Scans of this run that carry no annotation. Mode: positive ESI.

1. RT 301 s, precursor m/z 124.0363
{"data": [[80.051, 1000]]}

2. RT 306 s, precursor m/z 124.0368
{"data": [[80.050, 236], [81.058, 326], [106.026, 685], [114.971, 191], [124.041, 1000]]}

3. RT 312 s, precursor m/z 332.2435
{"data": [[103.037, 59], [105.032, 85], [129.081, 56], [149.063, 438], [153.125, 182], [169.051, 54], [189.989, 59], [193.021, 82], [211.998, 82], [216.077, 64], [221.003, 62], [234.159, 56], [236.103, 64], [236.974, 49], [238.001, 103], [255.129, 56], [276.126, 51], [305.139, 59], [314.164, 56], [316.127, 85], [330.209, 56], [332.245, 1000]]}

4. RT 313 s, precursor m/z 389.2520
{"data": [[83.086, 37], [146.009, 40], [188.914, 50], [208.121, 47], [209.097, 47], [215.068, 45], [217.155, 39], [226.970, 37], [245.090, 40], [263.134, 58], [293.042, 49], [315.197, 40], [320.195, 42], [320.915, 53], [328.909, 50], [333.976, 45], [347.251, 49], [357.661, 45], [387.129, 45], [387.242, 45], [387.288, 45], [389.250, 1000]]}

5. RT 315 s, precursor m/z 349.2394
{"data": [[97.063, 96], [113.096, 90], [115.055, 100], [123.080, 80], [161.093, 148], [171.116, 100], [175.149, 84], [195.970, 84], [204.931, 100], [267.973, 125], [269.191, 109], [272.131, 84], [282.978, 103], [284.108, 84], [295.199, 206], [303.138, 93], [313.220, 93], [336.142, 96], [346.118, 122], [346.914, 109], [347.318, 103], [349.239, 1000]]}

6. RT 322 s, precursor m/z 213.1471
{"data": [[92.985, 86], [125.982, 78], [129.934, 73], [141.142, 86], [143.992, 180], [149.938, 49], [162.004, 216], [164.060, 167], [166.075, 163], [171.035, 131], [181.035, 114], [185.026, 94], [189.015, 94], [195.078, 118], [201.017, 110], [213.146, 1000]]}

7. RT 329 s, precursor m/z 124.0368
{"data": [[78.034, 396], [113.029, 276], [113.865, 181], [115.937, 207], [124.040, 1000]]}

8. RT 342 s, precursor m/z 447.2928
{"data": [[119.106, 45], [161.072, 25], [236.006, 26], [253.098, 35], [267.203, 28], [297.012, 41], [297.894, 36], [334.912, 31], [346.057, 26], [354.875, 31], [357.246, 33], [360.204, 60], [362.438, 28], [365.087, 28], [367.030, 25], [408.974, 35], [413.467, 28], [418.287, 37], [432.884, 26], [440.932, 44], [445.291, 41], [447.292, 1000]]}

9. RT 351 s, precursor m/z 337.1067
{"data": [[148.063, 73], [152.072, 92], [164.074, 92], [175.935, 53], [191.112, 164], [229.155, 84], [245.119, 80], [250.993, 76], [262.913, 53], [268.973, 130], [270.008, 95], [274.966, 103], [275.076, 84], [277.102, 73], [292.957, 73], [297.106, 61], [312.025, 153], [312.113, 92], [313.206, 69], [325.679, 92], [329.216, 57], [337.108, 1000]]}

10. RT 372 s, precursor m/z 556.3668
{"data": [[159.117, 133], [183.971, 187], [186.065, 142], [237.048, 218], [239.101, 129], [239.171, 129], [254.216, 133], [270.197, 164], [278.062, 169], [363.299, 262], [368.193, 133], [381.315, 298], [382.317, 253], [431.278, 151], [462.254, 138], [484.326, 222], [502.339, 271], [520.341, 147], [538.364, 173], [542.573, 142], [554.349, 138], [556.362, 1000]]}

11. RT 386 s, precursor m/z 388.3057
{"data": [[85.030, 157], [95.082, 43], [97.065, 45], [103.040, 35], [109.103, 37], [121.103, 105], [127.112, 40], [144.102, 37], [149.026, 74], [153.045, 35], [153.122, 32], [185.127, 57], [187.028, 32], [213.066, 34], [253.085, 37], [311.220, 52], [335.236, 37], [358.221, 42], [362.133, 35], [367.091, 37], [386.291, 463], [388.304, 1000]]}

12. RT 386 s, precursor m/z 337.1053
{"data": [[132.988, 111], [159.019, 65], [159.076, 111], [165.012, 83], [188.119, 83], [201.042, 134], [204.051, 120], [214.218, 65], [224.955, 97], [240.994, 88], [243.117, 74], [254.008, 97], [262.880, 120], [288.127, 102], [296.124, 167], [297.094, 111], [305.160, 102], [312.121, 102], [333.089, 97], [335.180, 190], [335.211, 125], [337.105, 1000]]}

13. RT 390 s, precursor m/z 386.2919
{"data": [[85.030, 109], [88.048, 74], [119.089, 55], [125.014, 60], [133.102, 71], [149.135, 55], [173.050, 62], [187.116, 145], [199.129, 57], [202.996, 64], [213.074, 124], [225.137, 81], [255.153, 55], [260.007, 57], [263.050, 88], [268.993, 62], [283.142, 83], [309.876, 55], [314.118, 55], [357.348, 83], [384.277, 112], [386.294, 1000]]}

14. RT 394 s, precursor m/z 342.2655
{"data": [[81.075, 38], [84.039, 20], [85.030, 345], [87.034, 21], [97.070, 56], [144.099, 16], [176.021, 27], [177.009, 26], [179.081, 16], [181.160, 34], [182.166, 22], [186.894, 17], [237.039, 29], [280.982, 28], [283.187, 56], [284.193, 23], [285.992, 17], [294.996, 20], [303.027, 20], [306.381, 17], [322.184, 20], [342.263, 1000]]}

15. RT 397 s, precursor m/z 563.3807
{"data": [[141.068, 37], [163.110, 31], [184.074, 170], [186.216, 34], [203.988, 33], [227.036, 31], [245.936, 31], [255.022, 35], [364.146, 48], [373.106, 55], [411.953, 51], [418.030, 47], [437.220, 76], [468.996, 40], [523.068, 54], [524.334, 42], [542.318, 106], [542.498, 34], [546.326, 34], [554.003, 38], [560.422, 33], [563.375, 1000]]}

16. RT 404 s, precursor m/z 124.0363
{"data": [[81.053, 700], [106.032, 1000]]}

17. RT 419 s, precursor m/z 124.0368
{"data": [[123.056, 1000], [124.043, 302], [124.089, 210]]}

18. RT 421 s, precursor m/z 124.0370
{"data": [[123.057, 1000], [124.038, 437], [124.055, 153], [124.089, 156]]}

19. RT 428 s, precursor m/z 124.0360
{"data": [[96.081, 1000]]}

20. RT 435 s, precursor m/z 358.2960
{"data": [[85.030, 411], [113.133, 59], [143.090, 70], [153.093, 50], [153.999, 55], [197.054, 46], [200.076, 53], [201.020, 48], [211.203, 48], [238.963, 48], [240.044, 50], [240.952, 44], [259.016, 50], [298.280, 44], [299.214, 85], [300.074, 148], [300.221, 57], [301.085, 74], [304.080, 55], [304.966, 53], [315.890, 50], [358.294, 1000]]}

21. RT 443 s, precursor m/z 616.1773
{"data": [[137.024, 26], [271.000, 26], [398.962, 24], [437.209, 26], [472.137, 24], [483.124, 29], [484.130, 43], [497.151, 34], [498.141, 172], [499.153, 86], [526.145, 26], [528.155, 33], [529.122, 26], [555.170, 29], [556.245, 28], [557.163, 418], [558.169, 152], [571.157, 24], [572.154, 62], [608.133, 23], [614.166, 333], [616.179, 1000]]}

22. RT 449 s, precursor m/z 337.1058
{"data": [[95.086, 56], [116.053, 68], [133.065, 59], [134.104, 59], [156.094, 65], [184.994, 112], [185.044, 53], [208.941, 59], [216.103, 62], [239.049, 90], [247.090, 56], [276.228, 53], [278.999, 65], [281.189, 47], [289.095, 87], [301.150, 56], [311.039, 71], [317.180, 56], [319.196, 59], [332.980, 90], [335.218, 845], [337.105, 1000]]}

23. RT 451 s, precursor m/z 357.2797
{"data": [[122.112, 93], [133.103, 124], [135.116, 64], [145.107, 64], [147.115, 62], [180.943, 71], [187.157, 64], [192.938, 69], [193.124, 98], [197.055, 82], [201.169, 69], [203.195, 100], [215.179, 124], [269.199, 69], [321.262, 71], [322.266, 87], [325.014, 67], [331.177, 64], [333.118, 64], [337.675, 67], [355.245, 116], [357.277, 1000]]}

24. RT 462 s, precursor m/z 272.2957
{"data": [[84.081, 87], [95.088, 87], [117.977, 41], [127.114, 48], [181.093, 46], [184.075, 43], [207.176, 55], [219.211, 60], [230.993, 62], [231.035, 65], [231.166, 41], [239.179, 38], [240.102, 113], [246.983, 72], [249.973, 70], [252.969, 75], [253.007, 70], [254.289, 38], [268.967, 60], [272.295, 1000]]}

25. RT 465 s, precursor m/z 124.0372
{"data": [[84.961, 835], [124.038, 1000]]}

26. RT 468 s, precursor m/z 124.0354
{"data": [[96.045, 708], [106.032, 1000]]}

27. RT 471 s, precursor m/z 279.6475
{"data": [[86.098, 216], [104.108, 103], [109.103, 56], [112.990, 69], [124.999, 190], [131.001, 103], [136.931, 194], [149.015, 89], [172.952, 69], [180.960, 93], [184.072, 1000], [188.961, 56], [190.797, 89], [191.043, 58], [198.972, 77], [206.096, 77], [214.981, 65], [216.967, 97], [221.067, 58], [240.100, 375], [241.102, 75], [273.006, 67]]}

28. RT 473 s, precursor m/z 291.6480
{"data": [[75.944, 102], [79.054, 177], [86.096, 180], [88.041, 222], [104.106, 244], [125.001, 316], [130.027, 116], [150.035, 120], [172.954, 147], [180.961, 301], [184.074, 1000], [186.081, 124], [190.966, 105], [199.062, 116], [210.965, 124], [216.979, 233], [224.101, 135], [228.976, 162], [240.101, 771], [241.105, 214], [242.071, 109], [249.186, 395]]}

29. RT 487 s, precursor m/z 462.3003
{"data": [[98.985, 72], [109.104, 36], [147.120, 35], [149.060, 41], [155.008, 85], [206.194, 60], [213.952, 33], [224.966, 36], [247.125, 51], [247.255, 37], [274.973, 33], [279.212, 37], [290.281, 280], [308.296, 152], [309.299, 100], [388.265, 130], [396.727, 36], [430.865, 36], [441.352, 35], [448.524, 37], [460.347, 77], [462.296, 1000]]}

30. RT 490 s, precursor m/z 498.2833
{"data": [[86.101, 28], [88.042, 57], [98.985, 38], [104.109, 79], [106.052, 78], [121.103, 29], [124.999, 74], [155.011, 56], [184.073, 1000], [185.078, 77], [234.995, 34], [313.274, 562], [314.217, 29], [314.278, 79], [326.269, 49], [327.277, 44], [355.756, 32], [393.245, 56], [480.285, 70], [495.263, 33], [496.338, 688], [498.281, 197]]}

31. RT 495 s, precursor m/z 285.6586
{"data": [[86.098, 387], [95.085, 187], [104.109, 355], [125.003, 277], [131.001, 200], [136.931, 348], [157.983, 239], [167.045, 206], [184.073, 1000], [195.101, 213], [210.965, 342], [214.994, 219], [216.976, 181], [236.981, 226], [240.101, 200], [254.992, 297], [268.297, 194], [276.740, 226], [276.789, 219], [276.880, 632], [277.160, 987], [279.081, 194]]}

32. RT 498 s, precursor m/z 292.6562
{"data": [[93.068, 270], [119.088, 324], [129.069, 284], [130.033, 379], [130.999, 257], [166.062, 1000], [167.044, 460], [182.966, 351], [184.055, 419], [184.072, 933], [194.984, 419], [198.983, 230], [203.096, 473], [216.979, 297], [228.979, 703], [237.051, 433], [248.118, 297], [249.019, 419], [267.993, 351], [271.166, 351], [275.260, 243], [284.162, 379]]}

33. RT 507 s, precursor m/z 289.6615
{"data": [[102.075, 354], [140.068, 292], [144.957, 312], [166.027, 312], [174.027, 354], [177.022, 333], [184.079, 312], [186.838, 521], [198.965, 406], [201.045, 354], [223.072, 312], [240.101, 667], [244.031, 375], [247.248, 323], [256.001, 302], [259.007, 344], [270.115, 302], [270.967, 333], [275.016, 323], [277.069, 354], [281.158, 1000], [288.132, 771]]}

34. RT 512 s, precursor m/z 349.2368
{"data": [[79.054, 73], [82.068, 59], [85.099, 57], [95.016, 66], [128.987, 66], [132.017, 55], [133.088, 61], [137.063, 45], [178.995, 77], [215.973, 57], [237.047, 59], [317.222, 48], [319.014, 82], [327.162, 50], [328.137, 64], [331.140, 68], [337.081, 52], [340.012, 105], [345.955, 57], [346.979, 45], [347.296, 100], [349.236, 1000]]}

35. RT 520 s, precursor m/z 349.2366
{"data": [[104.108, 126], [196.925, 76], [217.957, 103], [219.042, 202], [227.186, 85], [237.031, 81], [279.231, 81], [286.988, 72], [296.100, 67], [297.193, 148], [302.936, 85], [304.937, 144], [315.230, 175], [326.660, 90], [327.040, 90], [328.951, 117], [330.201, 166], [333.240, 112], [337.655, 94], [347.165, 72], [347.195, 112], [349.236, 1000]]}

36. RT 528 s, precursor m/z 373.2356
{"data": [[85.027, 75], [118.924, 47], [133.062, 61], [201.161, 72], [221.161, 81], [233.131, 64], [280.887, 53], [283.934, 45], [290.135, 67], [312.304, 45], [316.871, 56], [320.157, 89], [321.003, 64], [324.123, 78], [335.984, 56], [337.285, 50], [340.269, 53], [349.049, 67], [357.250, 95], [368.415, 50], [371.269, 128], [373.236, 1000]]}

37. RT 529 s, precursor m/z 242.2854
{"data": [[99.116, 105], [169.098, 71], [193.985, 132], [213.011, 56], [214.897, 29], [215.015, 54], [218.021, 32], [242.283, 1000]]}

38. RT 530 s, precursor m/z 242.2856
{"data": [[118.921, 56], [139.075, 95], [145.038, 113], [165.069, 83], [204.948, 92], [216.010, 65], [225.207, 65], [242.282, 1000]]}

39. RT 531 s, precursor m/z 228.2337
{"data": [[88.076, 126], [107.847, 42], [114.018, 81], [125.122, 92], [134.963, 118], [145.064, 67], [166.978, 106], [176.007, 50], [181.975, 64], [187.148, 64], [199.092, 36], [205.003, 92], [216.816, 59], [219.016, 48], [228.233, 1000]]}

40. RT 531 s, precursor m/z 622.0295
{"data": [[156.183, 52], [178.116, 52], [201.884, 49], [245.936, 67], [246.921, 69], [267.944, 67], [267.993, 46], [283.023, 87], [287.951, 85], [308.943, 51], [316.024, 58], [325.173, 46], [331.954, 61], [412.743, 46], [455.983, 59], [477.998, 97], [485.221, 58], [496.252, 51], [496.333, 72], [540.009, 119], [541.019, 49], [622.029, 1000]]}

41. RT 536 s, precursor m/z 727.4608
{"data": [[149.130, 12], [184.075, 71], [214.118, 17], [221.140, 12], [242.298, 13], [317.179, 13], [347.170, 21], [373.245, 16], [386.197, 21], [474.124, 12], [477.235, 21], [560.812, 12], [634.279, 12], [639.291, 15], [640.169, 16], [641.342, 18], [642.358, 16], [689.203, 12], [723.485, 12], [724.509, 28], [725.368, 16], [727.459, 1000]]}

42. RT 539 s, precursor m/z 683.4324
{"data": [[184.072, 29], [199.092, 20], [228.146, 19], [285.119, 24], [331.231, 23], [392.211, 19], [397.150, 35], [477.232, 50], [478.225, 21], [480.247, 19], [496.241, 20], [568.133, 18], [575.703, 18], [582.168, 19], [598.658, 18], [639.223, 26], [639.286, 273], [640.284, 55], [640.684, 26], [658.324, 22], [680.481, 65], [683.438, 1000]]}

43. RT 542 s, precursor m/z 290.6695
{"data": [[104.113, 705], [123.011, 364], [167.051, 682], [184.072, 841], [184.227, 477], [185.119, 341], [195.054, 545], [231.009, 386], [234.981, 500], [237.164, 1000], [257.826, 386], [258.002, 682], [270.974, 659], [272.790, 318], [274.015, 364], [280.902, 432], [282.128, 500], [283.167, 477]]}

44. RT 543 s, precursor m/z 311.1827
{"data": [[95.087, 361], [104.107, 231], [111.120, 222], [112.990, 435], [131.003, 278], [180.915, 407], [183.215, 222], [184.077, 1000], [197.039, 231], [221.185, 241], [229.153, 250], [240.098, 472], [256.001, 324], [274.036, 231], [276.029, 361], [290.309, 278], [290.904, 241], [291.172, 509], [298.859, 241], [299.671, 815], [301.678, 259], [308.166, 241]]}

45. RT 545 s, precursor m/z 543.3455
{"data": [[86.097, 71], [102.058, 38], [104.109, 661], [105.111, 47], [120.064, 68], [146.982, 158], [184.073, 102], [198.969, 55], [228.989, 37], [254.993, 40], [341.304, 251], [443.236, 40], [487.280, 1000], [488.282, 136], [496.247, 38], [506.358, 123], [507.504, 45], [513.811, 55], [514.306, 40], [518.992, 52], [529.389, 55], [543.345, 807]]}

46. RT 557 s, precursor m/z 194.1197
{"data": [[100.995, 123], [135.043, 485], [149.058, 112], [150.059, 104], [186.988, 82], [191.099, 78], [194.118, 1000]]}

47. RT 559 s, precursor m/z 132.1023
{"data": [[86.096, 345], [111.016, 83], [112.979, 58], [117.959, 86], [132.104, 1000]]}

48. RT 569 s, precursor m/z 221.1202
{"data": [[93.132, 109], [117.069, 97], [128.936, 89], [131.004, 178], [134.003, 81], [139.005, 89], [144.093, 97], [149.015, 81], [157.070, 132], [167.024, 78], [178.085, 101], [187.153, 143], [200.977, 43], [211.065, 101], [213.172, 109], [218.012, 89], [221.121, 1000]]}

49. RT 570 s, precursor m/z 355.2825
{"data": [[81.070, 81], [123.118, 101], [133.107, 121], [138.135, 107], [143.081, 81], [207.168, 111], [239.078, 98], [245.227, 117], [249.059, 78], [263.212, 78], [282.081, 98], [287.231, 78], [298.047, 81], [323.869, 101], [331.307, 160], [333.321, 121], [337.276, 160], [353.128, 111], [353.182, 101], [353.231, 94], [353.284, 121], [355.284, 1000]]}

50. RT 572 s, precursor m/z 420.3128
{"data": [[119.020, 494], [145.098, 430], [163.015, 519], [166.093, 544], [173.132, 696], [175.120, 430], [184.074, 671], [187.146, 861], [199.146, 595], [209.139, 595], [211.150, 1000], [221.122, 722], [258.046, 759], [293.221, 506], [311.238, 443], [321.221, 456], [339.226, 544], [388.260, 494], [399.767, 696], [400.279, 620], [403.298, 785], [408.772, 1000]]}

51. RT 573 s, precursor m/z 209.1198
{"data": [[84.960, 117], [93.065, 104], [119.003, 117], [125.989, 129], [130.081, 96], [143.991, 100], [147.120, 75], [149.005, 50], [164.016, 54], [167.028, 208], [172.069, 92], [173.138, 75], [174.116, 179], [181.104, 75], [189.166, 104], [196.061, 104], [200.113, 171], [209.121, 1000]]}

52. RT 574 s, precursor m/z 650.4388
{"data": [[125.001, 37], [184.075, 1000], [185.077, 105], [186.081, 25], [191.094, 25], [231.094, 22], [253.275, 26], [401.263, 35], [414.836, 21], [417.242, 22], [433.207, 22], [467.369, 34], [522.005, 23], [576.390, 41], [593.345, 26], [619.351, 25], [627.280, 30], [629.151, 24], [650.440, 495]]}

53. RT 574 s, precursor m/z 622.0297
{"data": [[125.998, 42], [184.075, 739], [185.080, 44], [208.988, 40], [256.003, 43], [270.225, 44], [309.949, 51], [386.750, 44], [415.966, 66], [425.072, 50], [477.998, 43], [502.331, 54], [540.009, 74], [558.025, 43], [568.026, 43], [590.808, 46], [599.764, 42], [619.371, 66], [619.443, 493], [620.359, 49], [620.438, 274], [622.029, 1000]]}

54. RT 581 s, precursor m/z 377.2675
{"data": [[142.025, 51], [170.014, 45], [195.119, 34], [197.104, 53], [220.077, 51], [227.157, 36], [240.849, 40], [245.227, 43], [269.236, 69], [280.120, 63], [287.214, 61], [323.243, 49], [335.160, 75], [341.180, 287], [342.180, 38], [345.155, 42], [359.188, 105], [360.195, 40], [366.177, 45], [375.260, 38], [375.352, 75], [377.264, 1000]]}

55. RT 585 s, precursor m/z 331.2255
{"data": [[103.040, 69], [134.106, 48], [149.060, 136], [149.132, 64], [180.093, 51], [227.052, 67], [265.896, 69], [273.179, 56], [275.199, 117], [279.236, 64], [283.159, 53], [287.712, 67], [291.226, 56], [295.291, 67], [301.225, 80], [308.890, 45], [314.089, 61], [321.195, 64], [329.184, 115], [329.275, 35], [331.223, 1000]]}

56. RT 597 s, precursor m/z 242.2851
{"data": [[85.102, 109], [97.046, 70], [98.101, 70], [121.069, 102], [176.095, 81], [225.094, 95], [242.283, 1000]]}

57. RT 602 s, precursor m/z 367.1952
{"data": [[87.048, 64], [97.963, 52], [117.071, 66], [147.121, 50], [158.072, 59], [184.076, 46], [187.148, 53], [188.035, 61], [209.095, 66], [231.105, 53], [267.049, 55], [276.128, 50], [287.072, 46], [293.107, 50], [313.207, 72], [329.247, 79], [350.228, 83], [350.263, 74], [350.339, 61], [365.189, 53], [365.290, 52], [367.192, 1000]]}

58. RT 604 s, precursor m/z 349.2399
{"data": [[83.085, 272], [85.100, 222], [131.006, 194], [135.116, 161], [136.052, 189], [179.088, 172], [184.048, 183], [184.071, 389], [191.134, 211], [215.194, 250], [218.065, 189], [223.044, 161], [235.214, 211], [256.268, 167], [264.273, 522], [277.109, 183], [295.191, 172], [313.274, 728], [314.211, 167], [329.253, 200], [331.216, 1000], [331.289, 317]]}

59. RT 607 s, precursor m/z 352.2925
{"data": [[93.038, 41], [95.087, 78], [125.001, 39], [131.086, 43], [163.015, 70], [184.018, 53], [184.073, 1000], [185.075, 209], [193.199, 43], [209.100, 53], [224.178, 48], [238.971, 51], [256.263, 41], [264.268, 446], [265.276, 43], [331.293, 100], [339.226, 99], [343.288, 190], [343.783, 48], [344.287, 39], [349.301, 37], [350.231, 58]]}

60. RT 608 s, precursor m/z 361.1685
{"data": [[143.000, 179], [151.008, 220], [152.983, 179], [153.993, 203], [155.001, 169], [157.019, 456], [164.998, 189], [167.001, 230], [169.017, 223], [171.033, 176], [179.007, 193], [181.015, 236], [189.009, 291], [203.029, 311], [211.002, 196], [211.027, 213], [225.045, 166], [229.036, 385], [231.029, 162], [263.057, 270], [359.167, 263], [361.169, 1000]]}

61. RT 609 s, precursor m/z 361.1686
{"data": [[128.982, 181], [131.001, 172], [140.989, 139], [151.005, 142], [153.990, 163], [155.008, 178], [168.997, 142], [174.992, 350], [185.011, 199], [189.005, 266], [191.006, 178], [196.979, 127], [199.002, 151], [210.999, 151], [211.026, 169], [213.012, 127], [223.033, 218], [229.010, 160], [229.038, 356], [235.099, 154], [237.045, 142], [361.165, 1000]]}

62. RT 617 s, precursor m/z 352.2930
{"data": [[85.101, 24], [121.102, 22], [125.000, 100], [184.031, 23], [184.074, 1000], [186.081, 29], [221.224, 26], [256.261, 50], [264.270, 600], [265.249, 24], [265.276, 112], [331.235, 21], [343.287, 430], [343.791, 153]]}

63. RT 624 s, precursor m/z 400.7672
{"data": [[86.096, 188], [181.017, 164], [184.075, 1000], [224.109, 225], [239.239, 172], [293.159, 217], [335.982, 160], [337.207, 340], [338.214, 176], [339.222, 840], [371.248, 197], [378.986, 168], [380.251, 447], [381.754, 213], [389.256, 692], [389.774, 184], [390.258, 291], [390.309, 180], [390.759, 197], [391.250, 225], [391.760, 307], [398.769, 316]]}

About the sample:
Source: Mus musculus
MS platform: Bruker impact HD (Q-TOF)
Preparation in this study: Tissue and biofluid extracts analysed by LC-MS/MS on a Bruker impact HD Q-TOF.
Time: embryonic day 17.5
Material: placenta
Treatment: saline (vehicle control)
Title: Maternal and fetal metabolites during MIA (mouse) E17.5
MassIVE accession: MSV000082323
